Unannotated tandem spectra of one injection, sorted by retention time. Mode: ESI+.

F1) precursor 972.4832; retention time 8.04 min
| m/z | rel. int. |
|---|---|
| 311.2557 | 7 |
| 377.1637 | 6 |
| 396.0766 | 4 |
| 409.1992 | 5 |
| 554.2238 | 4 |
| 663.3450 | 4 |
| 842.3453 | 5 |
| 937.4644 | 6 |
| 954.4805 | 8 |
| 972.4838 | 100 |

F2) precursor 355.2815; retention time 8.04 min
| m/z | rel. int. |
|---|---|
| 163.0873 | 8 |
| 193.1211 | 7 |
| 220.9341 | 8 |
| 291.1746 | 11 |
| 293.2807 | 8 |
| 313.2918 | 21 |
| 332.2996 | 8 |
| 353.2121 | 12 |
| 353.2798 | 10 |
| 355.2815 | 100 |

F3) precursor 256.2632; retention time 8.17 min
| m/z | rel. int. |
|---|---|
| 102.0886 | 2 |
| 107.9687 | 1 |
| 133.0551 | 1 |
| 144.1432 | 1 |
| 161.1323 | 1 |
| 175.8060 | 1 |
| 180.0699 | 1 |
| 196.1447 | 1 |
| 231.1420 | 1 |
| 256.2637 | 100 |

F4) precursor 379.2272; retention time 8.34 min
| m/z | rel. int. |
|---|---|
| 119.0908 | 4 |
| 145.9459 | 4 |
| 293.1797 | 11 |
| 294.1811 | 7 |
| 299.1922 | 6 |
| 300.1912 | 4 |
| 311.1886 | 14 |
| 312.1901 | 6 |
| 329.1990 | 6 |
| 379.2277 | 100 |

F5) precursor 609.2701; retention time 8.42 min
| m/z | rel. int. |
|---|---|
| 476.2411 | 14 |
| 485.2377 | 15 |
| 486.2115 | 16 |
| 499.2132 | 20 |
| 504.2565 | 19 |
| 532.2349 | 19 |
| 549.2439 | 14 |
| 551.2571 | 16 |
| 559.2296 | 19 |
| 609.2684 | 100 |

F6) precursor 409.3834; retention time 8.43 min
| m/z | rel. int. |
|---|---|
| 109.1195 | 59 |
| 137.1361 | 82 |
| 145.1005 | 64 |
| 147.1142 | 69 |
| 149.0251 | 88 |
| 177.1570 | 59 |
| 218.1975 | 59 |
| 231.2186 | 64 |
| 311.2724 | 100 |
| 345.1967 | 62 |

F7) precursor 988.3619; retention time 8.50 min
| m/z | rel. int. |
|---|---|
| 226.9519 | 10 |
| 265.9311 | 10 |
| 413.1826 | 10 |
| 698.4233 | 11 |
| 741.1970 | 10 |
| 757.2500 | 10 |
| 769.2647 | 11 |
| 853.5132 | 10 |
| 970.3572 | 12 |
| 988.3617 | 100 |

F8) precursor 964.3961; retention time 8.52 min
| m/z | rel. int. |
|---|---|
| 273.0673 | 6 |
| 393.3162 | 5 |
| 469.7652 | 5 |
| 669.0209 | 6 |
| 715.3734 | 5 |
| 794.2397 | 5 |
| 816.2689 | 5 |
| 914.3508 | 6 |
| 947.4211 | 7 |
| 964.4013 | 100 |

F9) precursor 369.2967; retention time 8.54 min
| m/z | rel. int. |
|---|---|
| 156.0727 | 8 |
| 292.2758 | 7 |
| 299.1938 | 12 |
| 303.1342 | 7 |
| 304.1538 | 8 |
| 324.6792 | 7 |
| 326.1060 | 7 |
| 351.2697 | 12 |
| 367.2288 | 59 |
| 369.2984 | 100 |

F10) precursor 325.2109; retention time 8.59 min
| m/z | rel. int. |
|---|---|
| 125.0228 | 1 |
| 159.1710 | 1 |
| 165.0219 | 1 |
| 198.1875 | 1 |
| 210.0960 | 2 |
| 211.8653 | 1 |
| 217.2030 | 1 |
| 283.0901 | 1 |
| 310.7634 | 1 |
| 325.2119 | 100 |

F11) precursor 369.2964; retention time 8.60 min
| m/z | rel. int. |
|---|---|
| 207.1378 | 7 |
| 213.1680 | 7 |
| 317.1997 | 7 |
| 325.2130 | 10 |
| 367.1839 | 6 |
| 367.2323 | 8 |
| 367.2520 | 14 |
| 367.2611 | 12 |
| 367.3517 | 6 |
| 369.2975 | 100 |

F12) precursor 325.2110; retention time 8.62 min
| m/z | rel. int. |
|---|---|
| 123.1294 | 2 |
| 133.1169 | 2 |
| 164.1460 | 2 |
| 246.2393 | 2 |
| 264.2459 | 2 |
| 277.2126 | 2 |
| 281.7153 | 2 |
| 323.1721 | 2 |
| 323.2415 | 2 |
| 325.2116 | 100 |

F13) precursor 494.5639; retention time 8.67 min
| m/z | rel. int. |
|---|---|
| 177.1706 | 8 |
| 220.9349 | 10 |
| 226.9523 | 8 |
| 270.3220 | 11 |
| 271.3206 | 6 |
| 320.2206 | 5 |
| 325.2048 | 6 |
| 398.4529 | 5 |
| 451.3398 | 6 |
| 494.5645 | 100 |

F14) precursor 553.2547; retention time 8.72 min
| m/z | rel. int. |
|---|---|
| 150.0671 | 4 |
| 158.9655 | 3 |
| 257.0902 | 3 |
| 397.6943 | 4 |
| 417.3445 | 4 |
| 431.8750 | 3 |
| 441.3530 | 4 |
| 548.3335 | 4 |
| 551.7458 | 3 |
| 553.2577 | 100 |

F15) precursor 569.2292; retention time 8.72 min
| m/z | rel. int. |
|---|---|
| 214.0411 | 8 |
| 223.1453 | 11 |
| 226.9504 | 9 |
| 241.0380 | 9 |
| 350.8969 | 8 |
| 362.9242 | 14 |
| 364.2271 | 8 |
| 551.1428 | 9 |
| 566.3577 | 9 |
| 569.2292 | 100 |

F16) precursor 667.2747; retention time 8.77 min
| m/z | rel. int. |
|---|---|
| 313.2772 | 5 |
| 339.2425 | 6 |
| 461.1875 | 5 |
| 559.2276 | 5 |
| 589.2448 | 6 |
| 591.2609 | 5 |
| 609.2697 | 6 |
| 618.2474 | 5 |
| 665.4450 | 7 |
| 667.2766 | 100 |

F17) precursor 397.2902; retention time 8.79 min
| m/z | rel. int. |
|---|---|
| 165.0271 | 5 |
| 181.9282 | 5 |
| 291.8709 | 5 |
| 326.9727 | 5 |
| 329.2007 | 6 |
| 348.1690 | 5 |
| 354.2039 | 6 |
| 366.1779 | 5 |
| 388.6721 | 5 |
| 397.2922 | 100 |

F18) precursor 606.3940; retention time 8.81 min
| m/z | rel. int. |
|---|---|
| 93.0724 | 26 |
| 474.2361 | 26 |
| 531.2383 | 50 |
| 549.2426 | 30 |
| 559.2396 | 61 |
| 560.2433 | 50 |
| 577.2548 | 44 |
| 591.2628 | 100 |
| 603.4097 | 34 |
| 604.4190 | 26 |

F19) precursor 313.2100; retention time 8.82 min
| m/z | rel. int. |
|---|---|
| 97.1054 | 3 |
| 104.9440 | 3 |
| 137.1476 | 2 |
| 233.2274 | 4 |
| 252.2393 | 4 |
| 269.3114 | 3 |
| 283.1492 | 3 |
| 300.6964 | 3 |
| 311.2566 | 60 |
| 313.2112 | 100 |

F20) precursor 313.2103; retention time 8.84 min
| m/z | rel. int. |
|---|---|
| 126.9085 | 5 |
| 153.1255 | 4 |
| 172.1833 | 5 |
| 185.1588 | 4 |
| 252.2489 | 8 |
| 279.6918 | 5 |
| 310.3116 | 5 |
| 311.2557 | 100 |
| 311.3609 | 4 |
| 313.2119 | 99 |

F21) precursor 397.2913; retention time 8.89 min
| m/z | rel. int. |
|---|---|
| 197.0736 | 4 |
| 319.8492 | 4 |
| 321.1926 | 5 |
| 333.8641 | 4 |
| 352.0638 | 4 |
| 367.1719 | 4 |
| 371.8549 | 4 |
| 387.1581 | 4 |
| 395.2886 | 6 |
| 397.2902 | 100 |

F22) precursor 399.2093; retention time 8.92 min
| m/z | rel. int. |
|---|---|
| 157.9908 | 5 |
| 223.0324 | 5 |
| 333.2495 | 7 |
| 334.1853 | 5 |
| 339.3389 | 5 |
| 353.1900 | 6 |
| 382.2990 | 5 |
| 397.2557 | 36 |
| 397.2929 | 69 |
| 399.2109 | 100 |

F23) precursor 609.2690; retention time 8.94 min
| m/z | rel. int. |
|---|---|
| 207.0803 | 5 |
| 485.2247 | 8 |
| 531.2305 | 10 |
| 550.2543 | 7 |
| 559.2376 | 10 |
| 591.2603 | 7 |
| 592.2666 | 8 |
| 606.3923 | 5 |
| 607.3971 | 6 |
| 609.2676 | 100 |

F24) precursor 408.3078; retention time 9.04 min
| m/z | rel. int. |
|---|---|
| 178.1199 | 12 |
| 221.1727 | 100 |
| 222.1804 | 35 |
| 236.1609 | 16 |
| 249.1607 | 16 |
| 250.1789 | 61 |
| 266.1748 | 32 |
| 362.3033 | 30 |
| 363.3000 | 15 |
| 406.2908 | 30 |

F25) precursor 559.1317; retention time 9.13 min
| m/z | rel. int. |
|---|---|
| 237.9940 | 9 |
| 245.2364 | 8 |
| 292.2626 | 7 |
| 301.2106 | 100 |
| 301.2755 | 6 |
| 302.2122 | 19 |
| 319.2658 | 7 |
| 528.3552 | 7 |
| 557.3604 | 10 |
| 559.1299 | 25 |

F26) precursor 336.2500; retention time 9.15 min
| m/z | rel. int. |
|---|---|
| 178.1276 | 5 |
| 276.1404 | 6 |
| 294.2246 | 6 |
| 295.1870 | 5 |
| 303.1784 | 5 |
| 303.2477 | 5 |
| 313.2038 | 8 |
| 314.2074 | 6 |
| 331.2153 | 10 |
| 336.2490 | 100 |

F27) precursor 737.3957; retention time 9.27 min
| m/z | rel. int. |
|---|---|
| 323.0934 | 13 |
| 327.2243 | 14 |
| 495.1396 | 15 |
| 537.1854 | 16 |
| 539.1339 | 12 |
| 719.3843 | 16 |
| 735.3219 | 19 |
| 735.3817 | 23 |
| 735.4930 | 14 |
| 737.3933 | 100 |

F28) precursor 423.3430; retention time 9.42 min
| m/z | rel. int. |
|---|---|
| 95.0916 | 12 |
| 107.0852 | 9 |
| 111.0826 | 8 |
| 175.1415 | 11 |
| 177.1676 | 9 |
| 249.0634 | 8 |
| 325.2652 | 8 |
| 384.0553 | 8 |
| 421.2750 | 11 |
| 423.3436 | 100 |

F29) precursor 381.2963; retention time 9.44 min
| m/z | rel. int. |
|---|---|
| 109.1004 | 6 |
| 127.1123 | 2 |
| 145.9408 | 2 |
| 158.9651 | 2 |
| 339.1864 | 5 |
| 340.1880 | 2 |
| 349.2354 | 2 |
| 357.1930 | 3 |
| 365.3391 | 3 |
| 381.2979 | 100 |

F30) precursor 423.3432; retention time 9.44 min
| m/z | rel. int. |
|---|---|
| 159.1221 | 13 |
| 191.1756 | 9 |
| 199.1525 | 6 |
| 201.1659 | 9 |
| 221.9512 | 7 |
| 245.1886 | 7 |
| 269.2258 | 10 |
| 363.1787 | 7 |
| 407.3715 | 12 |
| 423.3444 | 100 |

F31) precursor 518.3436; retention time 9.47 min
| m/z | rel. int. |
|---|---|
| 148.0405 | 5 |
| 166.0516 | 5 |
| 208.0567 | 7 |
| 221.0676 | 10 |
| 253.0534 | 5 |
| 254.0864 | 5 |
| 276.0846 | 31 |
| 365.6758 | 4 |
| 500.3334 | 9 |
| 518.3444 | 100 |

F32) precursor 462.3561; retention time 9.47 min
| m/z | rel. int. |
|---|---|
| 109.1022 | 9 |
| 123.0480 | 9 |
| 136.0055 | 11 |
| 140.0724 | 33 |
| 141.0728 | 24 |
| 168.0670 | 100 |
| 215.8854 | 13 |
| 277.2856 | 16 |
| 443.3414 | 9 |
| 462.3586 | 16 |

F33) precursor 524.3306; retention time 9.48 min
| m/z | rel. int. |
|---|---|
| 101.0056 | 7 |
| 211.0581 | 6 |
| 226.9492 | 7 |
| 243.0787 | 7 |
| 277.2903 | 7 |
| 309.1730 | 7 |
| 382.2872 | 8 |
| 397.3015 | 7 |
| 521.5983 | 7 |
| 522.5961 | 100 |

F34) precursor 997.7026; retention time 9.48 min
| m/z | rel. int. |
|---|---|
| 208.0603 | 6 |
| 221.0671 | 11 |
| 250.0679 | 7 |
| 276.0849 | 23 |
| 500.3347 | 6 |
| 502.3507 | 98 |
| 503.3527 | 30 |
| 504.3596 | 8 |
| 518.3448 | 100 |
| 519.3512 | 27 |

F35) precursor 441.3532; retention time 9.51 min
| m/z | rel. int. |
|---|---|
| 128.0073 | 11 |
| 129.0543 | 10 |
| 191.1899 | 10 |
| 192.1524 | 12 |
| 257.2213 | 9 |
| 314.3428 | 9 |
| 425.3745 | 9 |
| 425.4059 | 9 |
| 439.3423 | 11 |
| 441.3535 | 100 |

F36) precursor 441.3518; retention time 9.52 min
| m/z | rel. int. |
|---|---|
| 177.1728 | 6 |
| 236.1829 | 5 |
| 313.1326 | 5 |
| 313.8621 | 5 |
| 316.7885 | 8 |
| 341.2298 | 6 |
| 402.2112 | 6 |
| 407.3890 | 7 |
| 422.6953 | 6 |
| 441.3531 | 100 |

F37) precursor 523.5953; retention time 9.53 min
| m/z | rel. int. |
|---|---|
| 128.1420 | 16 |
| 234.1136 | 17 |
| 259.1105 | 15 |
| 320.8576 | 20 |
| 356.9132 | 16 |
| 381.2907 | 15 |
| 457.1885 | 15 |
| 460.3218 | 17 |
| 521.3425 | 20 |
| 523.5984 | 100 |

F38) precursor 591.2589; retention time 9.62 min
| m/z | rel. int. |
|---|---|
| 459.2202 | 4 |
| 476.2184 | 4 |
| 485.2301 | 5 |
| 487.2116 | 7 |
| 514.2321 | 3 |
| 531.2386 | 7 |
| 532.2484 | 4 |
| 559.2349 | 6 |
| 589.4205 | 3 |
| 591.2604 | 100 |

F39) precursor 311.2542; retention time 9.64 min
| m/z | rel. int. |
|---|---|
| 125.1342 | 8 |
| 135.0438 | 5 |
| 139.1124 | 6 |
| 227.2040 | 5 |
| 268.3027 | 7 |
| 282.6886 | 6 |
| 289.2707 | 7 |
| 298.6975 | 8 |
| 309.1299 | 7 |
| 311.2555 | 100 |

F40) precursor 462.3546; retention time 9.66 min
| m/z | rel. int. |
|---|---|
| 110.1031 | 47 |
| 112.0729 | 51 |
| 139.1476 | 54 |
| 168.0658 | 100 |
| 182.0437 | 58 |
| 188.0487 | 60 |
| 221.0303 | 55 |
| 292.0716 | 49 |
| 442.0972 | 54 |
| 460.7785 | 51 |

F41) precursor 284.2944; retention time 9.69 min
| m/z | rel. int. |
|---|---|
| 56.0504 | 1 |
| 236.9276 | 1 |
| 240.9920 | 1 |
| 247.1705 | 1 |
| 248.2467 | 1 |
| 267.0886 | 1 |
| 268.2947 | 1 |
| 272.8244 | 1 |
| 282.2810 | 1 |
| 284.2966 | 100 |

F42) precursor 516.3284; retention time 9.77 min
| m/z | rel. int. |
|---|---|
| 206.0408 | 5 |
| 219.0494 | 12 |
| 226.9516 | 4 |
| 251.0424 | 5 |
| 274.0703 | 24 |
| 275.0742 | 6 |
| 276.0982 | 4 |
| 478.3280 | 4 |
| 498.3153 | 6 |
| 516.3290 | 100 |

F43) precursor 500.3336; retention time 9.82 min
| m/z | rel. int. |
|---|---|
| 226.9514 | 7 |
| 227.9572 | 2 |
| 294.9401 | 2 |
| 388.8528 | 2 |
| 459.3221 | 13 |
| 460.3252 | 4 |
| 461.3373 | 2 |
| 481.3671 | 2 |
| 497.5705 | 3 |
| 500.3342 | 100 |

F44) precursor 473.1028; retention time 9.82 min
| m/z | rel. int. |
|---|---|
| 116.0551 | 23 |
| 140.0789 | 5 |
| 172.1158 | 31 |
| 173.1196 | 7 |
| 189.0737 | 6 |
| 266.9548 | 7 |
| 320.2204 | 5 |
| 471.1030 | 100 |
| 471.2334 | 7 |
| 473.1025 | 44 |

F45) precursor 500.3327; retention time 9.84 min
| m/z | rel. int. |
|---|---|
| 226.9538 | 12 |
| 362.9228 | 3 |
| 459.3248 | 4 |
| 460.3279 | 7 |
| 463.3554 | 12 |
| 478.3620 | 3 |
| 479.3306 | 3 |
| 479.8493 | 3 |
| 481.3665 | 10 |
| 500.3364 | 100 |

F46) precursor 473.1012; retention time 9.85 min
| m/z | rel. int. |
|---|---|
| 116.0527 | 16 |
| 172.1151 | 25 |
| 268.0264 | 8 |
| 286.0335 | 11 |
| 442.4376 | 9 |
| 470.3318 | 8 |
| 471.1062 | 100 |
| 471.3304 | 11 |
| 471.3791 | 8 |
| 473.1011 | 92 |

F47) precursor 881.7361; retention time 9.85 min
| m/z | rel. int. |
|---|---|
| 172.1169 | 5 |
| 174.1111 | 5 |
| 441.3734 | 100 |
| 442.3771 | 38 |
| 443.3770 | 4 |
| 471.1051 | 26 |
| 472.1073 | 9 |
| 473.1049 | 21 |
| 475.1063 | 7 |
| 881.7392 | 5 |

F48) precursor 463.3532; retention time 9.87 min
| m/z | rel. int. |
|---|---|
| 145.1010 | 51 |
| 370.7443 | 23 |
| 409.3453 | 33 |
| 410.3585 | 23 |
| 427.3512 | 100 |
| 428.3572 | 26 |
| 429.3623 | 23 |
| 445.3705 | 27 |
| 446.3623 | 23 |
| 463.3567 | 53 |

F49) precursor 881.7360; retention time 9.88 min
| m/z | rel. int. |
|---|---|
| 158.9606 | 18 |
| 172.1163 | 15 |
| 201.1327 | 11 |
| 279.2196 | 12 |
| 362.9523 | 10 |
| 441.3730 | 100 |
| 442.3728 | 41 |
| 471.1048 | 27 |
| 473.1042 | 30 |
| 522.5964 | 9 |

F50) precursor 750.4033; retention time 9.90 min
| m/z | rel. int. |
|---|---|
| 244.8762 | 11 |
| 311.2480 | 17 |
| 494.2924 | 12 |
| 709.3796 | 100 |
| 710.3881 | 52 |
| 711.3823 | 65 |
| 712.3805 | 15 |
| 713.3878 | 11 |
| 747.8531 | 11 |
| 748.8380 | 11 |

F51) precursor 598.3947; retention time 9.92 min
| m/z | rel. int. |
|---|---|
| 133.0875 | 4 |
| 156.1003 | 4 |
| 158.9669 | 5 |
| 226.9512 | 10 |
| 250.0892 | 4 |
| 294.9472 | 4 |
| 554.3442 | 4 |
| 555.3688 | 6 |
| 596.4262 | 13 |
| 598.3988 | 100 |

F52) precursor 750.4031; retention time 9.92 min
| m/z | rel. int. |
|---|---|
| 226.9509 | 15 |
| 311.2583 | 14 |
| 343.1963 | 13 |
| 693.3443 | 19 |
| 709.3810 | 100 |
| 710.3820 | 44 |
| 711.3806 | 94 |
| 712.3835 | 16 |
| 713.3950 | 13 |
| 747.8530 | 11 |

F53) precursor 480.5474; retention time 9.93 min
| m/z | rel. int. |
|---|---|
| 140.0768 | 9 |
| 148.1254 | 11 |
| 151.1518 | 10 |
| 166.0518 | 14 |
| 168.0638 | 20 |
| 169.0636 | 9 |
| 444.3147 | 10 |
| 477.3292 | 14 |
| 478.3348 | 20 |
| 480.5490 | 100 |

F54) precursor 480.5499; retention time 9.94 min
| m/z | rel. int. |
|---|---|
| 168.0672 | 41 |
| 186.0776 | 8 |
| 205.0947 | 9 |
| 277.2864 | 7 |
| 395.8104 | 7 |
| 440.3255 | 7 |
| 463.0290 | 8 |
| 477.3298 | 11 |
| 478.3323 | 10 |
| 480.5469 | 100 |

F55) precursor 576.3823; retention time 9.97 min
| m/z | rel. int. |
|---|---|
| 221.1163 | 4 |
| 226.9483 | 5 |
| 442.8681 | 5 |
| 544.3734 | 4 |
| 565.8984 | 5 |
| 573.3930 | 5 |
| 573.9012 | 5 |
| 574.4100 | 9 |
| 574.5043 | 6 |
| 576.3831 | 100 |

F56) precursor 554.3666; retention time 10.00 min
| m/z | rel. int. |
|---|---|
| 221.1456 | 10 |
| 226.9511 | 9 |
| 301.1033 | 9 |
| 332.8109 | 9 |
| 374.2083 | 10 |
| 511.3346 | 9 |
| 521.4204 | 9 |
| 523.3765 | 9 |
| 552.3929 | 18 |
| 554.3710 | 100 |

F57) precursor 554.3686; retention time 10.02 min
| m/z | rel. int. |
|---|---|
| 133.0849 | 8 |
| 224.1125 | 10 |
| 258.0387 | 10 |
| 302.2269 | 9 |
| 304.0948 | 9 |
| 315.2817 | 12 |
| 488.3352 | 8 |
| 551.3691 | 12 |
| 551.6145 | 13 |
| 554.3706 | 100 |

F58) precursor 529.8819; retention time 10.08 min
| m/z | rel. int. |
|---|---|
| 90.9759 | 79 |
| 162.1225 | 74 |
| 192.0435 | 97 |
| 231.0288 | 100 |
| 418.1045 | 90 |
| 479.8915 | 75 |
| 485.3703 | 74 |
| 521.3519 | 79 |
| 526.3948 | 80 |
| 527.4639 | 80 |

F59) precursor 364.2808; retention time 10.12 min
| m/z | rel. int. |
|---|---|
| 158.9647 | 4 |
| 226.9517 | 10 |
| 252.8738 | 3 |
| 267.0880 | 1 |
| 281.7958 | 2 |
| 285.3015 | 1 |
| 339.0966 | 2 |
| 362.1986 | 2 |
| 362.2418 | 3 |
| 364.2827 | 100 |

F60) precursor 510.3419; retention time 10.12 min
| m/z | rel. int. |
|---|---|
| 158.9628 | 6 |
| 254.1465 | 6 |
| 254.2909 | 9 |
| 285.0863 | 7 |
| 466.6986 | 6 |
| 471.1229 | 9 |
| 500.8706 | 6 |
| 508.3680 | 8 |
| 508.5814 | 47 |
| 510.3408 | 100 |

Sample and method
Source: Cyanobacteria
MS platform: maXis
Preparation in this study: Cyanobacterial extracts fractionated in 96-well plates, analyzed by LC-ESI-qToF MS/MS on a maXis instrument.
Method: LC-ESI-qToF MS/MS, maXis
Dataset: Cyanobacteria
